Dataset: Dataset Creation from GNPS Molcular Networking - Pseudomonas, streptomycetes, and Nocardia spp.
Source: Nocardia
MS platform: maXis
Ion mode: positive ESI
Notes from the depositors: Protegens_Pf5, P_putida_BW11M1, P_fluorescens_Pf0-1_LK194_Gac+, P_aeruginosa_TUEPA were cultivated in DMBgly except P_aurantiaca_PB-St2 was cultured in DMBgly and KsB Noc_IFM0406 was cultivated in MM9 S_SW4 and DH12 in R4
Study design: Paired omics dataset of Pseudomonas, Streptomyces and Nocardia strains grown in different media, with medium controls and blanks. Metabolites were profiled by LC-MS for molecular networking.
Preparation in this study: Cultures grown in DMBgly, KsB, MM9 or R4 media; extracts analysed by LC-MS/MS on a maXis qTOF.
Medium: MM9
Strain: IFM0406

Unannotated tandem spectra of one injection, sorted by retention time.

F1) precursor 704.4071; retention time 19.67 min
dominant [over 20%]:
267.0865 438.3223 701.4456 702.4484
intermediate [5 to 20%]:
83.0487 87.0437 111.0435 113.0599 121.0285 169.0869 227.1288 347.2437 360.2894 388.2856 420.3116 439.3260 527.3202 530.3496 683.4338 684.4387
minor [up to 5%]:
95.0479 101.0598 117.0909 127.0748 151.0755 228.1311 245.1402 254.1386 378.3010 389.2887 402.3012 406.2956 509.3116 574.2580 585.3633 586.3672

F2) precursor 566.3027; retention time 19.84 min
dominant [over 20%]:
189.1024 331.1657
intermediate [5 to 20%]:
190.1056 191.1179 217.0974 219.1130 260.1396 288.1346 295.1633 332.1692 348.1924
minor [up to 5%]:
120.0811 160.0755 162.0914 174.0912 200.0710 218.1017 289.1375 303.1703

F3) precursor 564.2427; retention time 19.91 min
dominant [over 20%]:
189.1026 218.1024 220.0791 228.0869 299.1606 447.1591 448.1620
intermediate [5 to 20%]:
101.0057 122.0602 140.0709 200.0919 219.1062 229.0899 248.0742 295.1629 300.1641 331.1655 347.1606 449.1599 465.1698
minor [up to 5%]:
72.0807 158.0812 182.0812 190.1055 217.0976 221.0826 288.1341 300.0903 317.1710 466.1722

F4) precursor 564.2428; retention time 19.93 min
dominant [over 20%]:
218.1025 220.0792 228.0869 299.1605 447.1589 448.1621
intermediate [5 to 20%]:
101.0057 122.0603 140.0710 182.0814 189.1025 200.0919 219.1062 229.0902 248.0743 300.1641 317.1711 347.1602 449.1595 465.1693 466.1725
minor [up to 5%]:
72.0806 158.0816 168.0658 221.0826 249.0770 295.1632 331.1656

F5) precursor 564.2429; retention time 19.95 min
dominant [over 20%]:
218.1026 220.0793 228.0868 299.1606 447.1588 448.1621
intermediate [5 to 20%]:
101.0057 122.0602 140.0708 182.0815 200.0920 219.1059 229.0903 248.0746 300.1636 317.1708 347.1602 449.1595 465.1695
minor [up to 5%]:
72.0805 158.0813 168.0657 189.1023 221.0824 466.1731

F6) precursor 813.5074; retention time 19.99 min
dominant [over 20%]:
125.0960 186.0764 204.0869 235.1326 253.1438 347.2224
intermediate [5 to 20%]:
99.0801 138.0551 168.0655 195.1388 199.1118 205.0909 206.0805 217.1228 223.1687 236.1389 237.1482 237.1849 239.1282 247.1338 254.1468 265.1436 267.1597 271.1549 283.1554 329.2126 345.1710 348.2254 365.2328 375.2177 401.2523 406.2971 424.3069 469.2595 489.3246 612.3757

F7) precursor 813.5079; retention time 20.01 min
dominant [over 20%]:
125.0963 204.0871 235.1334 253.1434 283.1545 347.2219
intermediate [5 to 20%]:
81.0696 95.0491 109.0645 113.0958 138.0551 143.1065 186.0768 193.0861 195.1371 217.1223 223.1696 236.1362 239.1290 247.1344 254.1476 265.1440 267.1597 271.1539 307.1924 329.2111 335.1877 348.2242 365.2326 375.2176 401.2548 406.2962 424.3061 469.2583 487.2675 489.3196

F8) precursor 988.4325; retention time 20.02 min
dominant [over 20%]:
908.4661 909.4692
intermediate [5 to 20%]:
304.1027 910.4683 911.4730
minor [up to 5%]:
125.0959 286.0923 305.1063 334.2120

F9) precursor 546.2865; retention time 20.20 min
dominant [over 20%]:
202.1228 218.1028 228.0869 299.1606 429.2023 430.2064 447.2130
intermediate [5 to 20%]:
83.0491 122.0600 140.0705 200.0919 203.1256 219.1065 229.0906 230.1178 317.1697 448.2157
minor [up to 5%]:
72.0807 120.0808 158.0811 182.0817 300.1636 347.2440 431.2130

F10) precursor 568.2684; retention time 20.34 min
dominant [over 20%]:
277.1526
intermediate [5 to 20%]:
228.0872 270.1103 278.1562 321.1425
minor [up to 5%]:
299.1597 347.2451 568.2640

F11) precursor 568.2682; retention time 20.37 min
dominant [over 20%]:
277.1527
intermediate [5 to 20%]:
228.0872 270.1105 278.1561 321.1431
minor [up to 5%]:
299.1605 322.1461 347.2457

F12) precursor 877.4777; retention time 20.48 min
dominant [over 20%]:
186.0763 204.0868
intermediate [5 to 20%]:
126.0551 138.0551 168.0657 205.0903 534.3431
minor [up to 5%]:
144.0657 187.0798 251.0918 424.3062 535.3470 674.3906

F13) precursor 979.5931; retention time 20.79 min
dominant [over 20%]:
125.0962 204.0874 223.1694 253.1438 283.1540 347.2205 401.2533 487.2698 507.3312 523.2894 543.3529 635.3803 653.3899 671.4008 813.4996
intermediate [5 to 20%]:
143.1066 235.1337 237.1850 239.1290 247.1327 365.2319 402.2560 405.2284 423.2368 469.2575 471.3097 489.3202 505.2791 517.2816 525.3421 599.3585 617.3683 672.4022 759.4672 777.4774 795.4863

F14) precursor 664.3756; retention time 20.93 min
dominant [over 20%]:
223.0603 241.0707
intermediate [5 to 20%]:
95.0128 111.0442 224.0637
minor [up to 5%]:
83.0490 179.0339 225.0652 242.0746 374.2698 406.2956 424.3074

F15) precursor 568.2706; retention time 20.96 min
dominant [over 20%]:
218.1024 224.1074 228.0867 299.1602 451.1866 452.1896 469.1973
intermediate [5 to 20%]:
140.0704 200.0919 219.1059 225.1106 229.0900 252.1022 300.1630 317.1711 470.2009
minor [up to 5%]:
72.0808 105.0335 122.0601 158.0812 182.0816 347.2457 453.1925 471.2034 549.3401 550.3428 568.2666

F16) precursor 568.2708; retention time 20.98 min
dominant [over 20%]:
218.1025 224.1072 228.0868 299.1604 451.1866 452.1903 469.1973
intermediate [5 to 20%]:
105.0336 122.0601 140.0707 200.0918 219.1060 225.1103 229.0904 252.1023 300.1639 317.1712 453.1931 470.2007
minor [up to 5%]:
72.0809 158.0815 182.0812 471.2032 549.3409 568.2659

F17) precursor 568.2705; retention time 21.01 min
dominant [over 20%]:
218.1024 224.1072 228.0868 299.1603 451.1867 452.1901 469.1974
intermediate [5 to 20%]:
105.0334 122.0601 140.0707 200.0919 219.1057 229.0901 252.1019 300.1635 317.1711 453.1929 470.2005
minor [up to 5%]:
72.0806 158.0814 182.0813 225.1105 471.2040 568.2665

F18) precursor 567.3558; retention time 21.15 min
dominant [over 20%]:
218.1024 228.0869 451.1870 549.3405 567.3506
intermediate [5 to 20%]:
200.0921 218.0815 224.1070 299.1606 351.2143 452.1898 469.1971 470.2007 495.2921 550.3433
minor [up to 5%]:
105.0333 138.0552 140.0706 181.1220 219.1063 229.0910 233.1649 235.1080 252.1018 261.1595 300.1638 337.1991 347.2445 364.2702 379.2090 437.2508 477.2827 478.2842 496.2945 551.3456 565.3555

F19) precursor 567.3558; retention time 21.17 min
dominant [over 20%]:
549.3400 567.3507
intermediate [5 to 20%]:
218.0816 218.1021 224.1069 228.0868 299.1604 351.2145 451.1864 469.1973 477.2828 495.2935 550.3435
minor [up to 5%]:
86.0964 140.0702 181.1230 200.0915 219.1052 229.0903 233.1650 235.1078 252.1015 275.2230 337.1999 347.2442 352.2189 364.2715 379.2094 437.2509 452.1890 453.1925 470.2010 478.2869 496.2966 551.3449 565.3545

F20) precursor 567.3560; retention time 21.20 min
dominant [over 20%]:
549.3404 567.3504
intermediate [5 to 20%]:
218.1024 228.0865 351.2142 451.1863 477.2821 495.2927 550.3434
minor [up to 5%]:
70.0651 86.0960 163.1120 181.1220 200.0914 218.0816 219.1065 224.1071 229.0891 265.1398 275.2235 299.1601 319.2487 347.2437 352.2172 364.2698 379.2090 437.2510 452.1902 469.1980 470.2004 478.2862 496.2965 551.3453 565.3563

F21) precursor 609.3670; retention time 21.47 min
dominant [over 20%]:
591.3506 609.3615
intermediate [5 to 20%]:
537.3036 592.3547
minor [up to 5%]:
95.0495 113.0602 143.1068 229.1562 269.1078 272.1445 275.2239 283.0851 283.1223 309.1021 316.2042 319.2485 327.1114 327.2145 345.1221 347.2438 364.2711 374.2688 383.1375 388.2861 393.2245 406.2951 411.2051 421.2200 429.2181 453.2436 453.7449 479.2622 519.2943 525.2391 538.3053 593.3577

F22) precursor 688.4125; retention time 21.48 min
dominant [over 20%]:
249.0756 267.0869 347.2453
intermediate [5 to 20%]:
95.0492 105.0335 111.0435 113.0602 121.0278 124.0383 204.0863 205.1600 227.1770 250.0804 265.1052 268.0839 270.0977 275.2232 281.1483 348.2479 364.2709 371.2020 374.2685 383.2390 406.2953 424.3064 425.3061
minor [up to 5%]:
223.1695 251.0901 296.2339 319.2533 337.1928 386.2666 387.2170 388.2846 392.2785 407.2996

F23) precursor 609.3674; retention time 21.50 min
dominant [over 20%]:
591.3510 609.3616
intermediate [5 to 20%]:
327.2155 347.2442 537.3045 592.3546
minor [up to 5%]:
69.0334 86.0962 95.0490 95.0857 113.0599 125.0954 218.1031 241.0715 275.2223 309.0998 327.1129 328.2184 339.1108 345.1243 348.2471 364.2705 365.1310 393.2236 406.2952 421.2193 424.3038 429.2166 430.2217 479.2620 508.1654 519.2922 520.2974 525.2377 538.3062 593.3582

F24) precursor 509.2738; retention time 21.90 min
dominant [over 20%]:
113.0597 131.0704 365.1274 383.1384 429.2166 497.2426
intermediate [5 to 20%]:
67.0540 71.0490 85.0648 95.0491 114.0632 297.1014 311.1169 325.1321 339.1120 366.1309 381.1584 384.1422 401.1492 411.2055 430.2199 443.2330 444.2375 498.2468 499.2213
minor [up to 5%]:
69.0333 255.0902 269.1064 291.1530 309.1386 395.1743 423.1694 444.7403 453.2156 479.2328 499.2480

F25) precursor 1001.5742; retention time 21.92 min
dominant [over 20%]:
1001.5665
intermediate [5 to 20%]:
113.0597 509.2693 509.7712
minor [up to 5%]:
125.0961 131.0704 253.1440 444.2379 444.7391 445.2411 487.2692 500.2664 505.2810 510.2726 510.7738 511.2680 523.2903 627.3060 671.4020 672.4042 741.4569 755.3902 756.3926 757.3943 759.4681 769.4059 771.3624 777.4794 813.4987 814.5033 885.4523 886.4539 887.4580 902.4316 983.5559 984.5601

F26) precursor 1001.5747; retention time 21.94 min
dominant [over 20%]:
1001.5659
intermediate [5 to 20%]:
113.0597 509.2693 509.7711 755.3894
minor [up to 5%]:
114.0634 125.0962 131.0704 253.1433 444.2379 444.7400 445.2405 487.2696 500.2645 510.2729 510.7738 511.2683 523.2899 599.3587 617.3694 627.3052 671.3994 756.3932 757.3962 759.4681 769.4058 771.3605 777.4793 813.4993 814.5025 885.4529 886.4554 887.4602 902.4315 983.5567 984.5587

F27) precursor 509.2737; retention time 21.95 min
dominant [over 20%]:
113.0598 131.0703 365.1277 383.1379 429.2163 497.2423
intermediate [5 to 20%]:
67.0540 71.0489 85.0647 95.0493 114.0633 311.1173 325.1324 339.1119 366.1309 381.1589 384.1416 401.1488 411.2057 443.2313 444.2375 498.2460 499.2218
minor [up to 5%]:
69.0333 269.1063 281.1863 291.1540 295.0861 297.1014 309.1381 395.1740 430.2192 453.2169 455.1954 495.2931 499.2492

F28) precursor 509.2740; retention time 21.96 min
dominant [over 20%]:
113.0598 131.0706 365.1277 383.1382 497.2431
intermediate [5 to 20%]:
67.0540 71.0489 85.0648 95.0493 114.0631 297.1013 325.1323 339.1118 381.1591 384.1422 401.1492 411.2056 429.2167 443.2321 444.2379 495.2931 498.2467
minor [up to 5%]:
69.0332 269.1069 291.1541 309.1380 311.1172 313.1317 366.1303 395.1735 430.2195 444.7396 453.2176 479.2318 499.2221 499.2482

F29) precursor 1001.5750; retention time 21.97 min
dominant [over 20%]:
1001.5661
intermediate [5 to 20%]:
113.0598 509.2700 509.7716
minor [up to 5%]:
114.0632 125.0963 131.0706 253.1442 444.2384 444.7400 445.2419 469.2596 487.2693 500.2654 510.2715 510.7746 523.2906 627.3044 671.4005 672.4044 755.3898 756.3923 757.3951 759.4697 769.4047 771.3636 777.4813 813.5010 814.5031 815.5056 885.4527 886.4552 887.4615 902.4348 983.5562 984.5609

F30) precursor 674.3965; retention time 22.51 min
dominant [over 20%]:
105.0336 233.0812 251.0918
intermediate [5 to 20%]:
234.0846
minor [up to 5%]:
106.0371 111.0442 252.0949 374.2698 406.2957

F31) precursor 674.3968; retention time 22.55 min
dominant [over 20%]:
105.0336 233.0811 251.0917
intermediate [5 to 20%]:
234.0846
minor [up to 5%]:
106.0371 111.0441 252.0949 374.2698 406.2952

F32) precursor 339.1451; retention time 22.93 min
dominant [over 20%]:
337.1629 339.1411
intermediate [5 to 20%]:
123.1171
minor [up to 5%]:
81.0699 83.0481 84.0820 89.0593 101.0590 102.0909 107.0844 109.1000 123.0803 141.0898 147.1156 176.0696 185.1365 188.9188 191.1432 195.1485 197.0784 200.0013 203.0759 211.0767 215.1540 233.1646 237.0526 260.0422 263.1206 264.1239 279.1185 282.1213 283.1443 310.0634 323.0855 324.2613 337.2018

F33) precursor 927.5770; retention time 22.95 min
dominant [over 20%]:
125.0960 143.1075 223.1689 235.1334 241.1798 253.1451 345.2065 355.2486 363.2167 371.2225 375.2166 381.2274 407.2429 417.2859 453.2629 467.2780 471.2759 489.2838 565.3524 583.3615 601.3732 725.4614 726.4659
intermediate [5 to 20%]:
204.0867 217.1231 237.1852 277.1448 319.2266 327.1949 337.2368 389.2338 483.2756 485.2890 619.3853 689.4421 743.4737

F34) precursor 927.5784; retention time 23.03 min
dominant [over 20%]:
125.0964 223.1694 253.1437 371.2221 381.2284 407.2431 583.3636 725.4628
intermediate [5 to 20%]:
126.0996 143.1067 195.1388 197.1533 233.1532 235.1326 237.1481 277.1441 319.2266 327.1963 337.2376 345.2066 353.2115 355.2496 357.2062 375.2180 393.2276 453.2640 471.2760 489.2876 547.3418 565.3511 584.3661 601.3734 707.4559 726.4645 743.4729 761.4858

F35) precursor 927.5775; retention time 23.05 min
dominant [over 20%]:
125.0964 143.1068 223.1688 235.1344 241.1800 253.1443 345.2075 355.2485 357.2075 371.2219 375.2172 389.2318 407.2434 471.2733 485.2914 565.3539 583.3638 707.4501 725.4645 743.4719 761.4852
intermediate [5 to 20%]:
237.1489 277.1435 327.1964 337.2376 353.2107 381.2281 453.2632 489.2862 547.3436 601.3768 602.3762 619.3862 689.4402 726.4680 744.4786

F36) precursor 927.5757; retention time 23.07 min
dominant [over 20%]:
125.0965 143.1075 223.1687 253.1439 345.2072 371.2231 381.2273 389.2317 407.2432 453.2638 583.3629 601.3754 725.4622
intermediate [5 to 20%]:
109.0652 195.1376 235.1330 241.1807 277.1437 319.2268 327.1958 337.2378 353.2113 355.2481 363.2175 375.2171 393.2280 471.2753 489.2859 547.3427 565.3535 584.3696 619.3835 707.4516 726.4691 743.4739 761.4855

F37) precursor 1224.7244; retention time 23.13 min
dominant [over 20%]:
95.0492 125.0957 239.1284 247.1360 253.1453 257.1393 283.1527 376.1989 387.2188 469.2584 487.2703 488.2730 505.2831 599.3563 617.3663 635.3827 705.4369 723.4474 741.4530 759.4692 777.4844 778.4879 813.4957 814.4995 888.5333 889.5331 890.5433 906.5453 907.5488 924.5519 925.5581 1188.6832 1206.6934 1207.7034 1208.7009 1224.7103

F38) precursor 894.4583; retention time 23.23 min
dominant [over 20%]:
204.0868
intermediate [5 to 20%]:
138.0552 168.0661 186.0763 205.0897
minor [up to 5%]:
126.0550 325.2735

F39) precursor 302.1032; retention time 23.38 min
dominant [over 20%]:
212.2006 230.2117 300.2650
intermediate [5 to 20%]:
71.0602 213.2043 231.2150 251.2118 269.2223 299.1829
minor [up to 5%]:
57.0445 69.0701 81.0706 83.0855 86.0962 95.0858 195.1742 270.2257 300.1852

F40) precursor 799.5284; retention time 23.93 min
dominant [over 20%]:
95.0489 99.0807 123.0805 125.0959 143.1069 185.1328 187.1476 189.1269 191.1428 195.1748 199.1497 201.1269 201.1641 203.1429 205.1595 207.1381 209.1530 211.1487 211.1700 215.1431 217.1239 235.1344 235.1699 245.1535 253.1442 263.1645 285.2209 297.2214 303.2321 315.2322 321.2418 327.2326 343.2276 345.2436 439.3201 457.3308
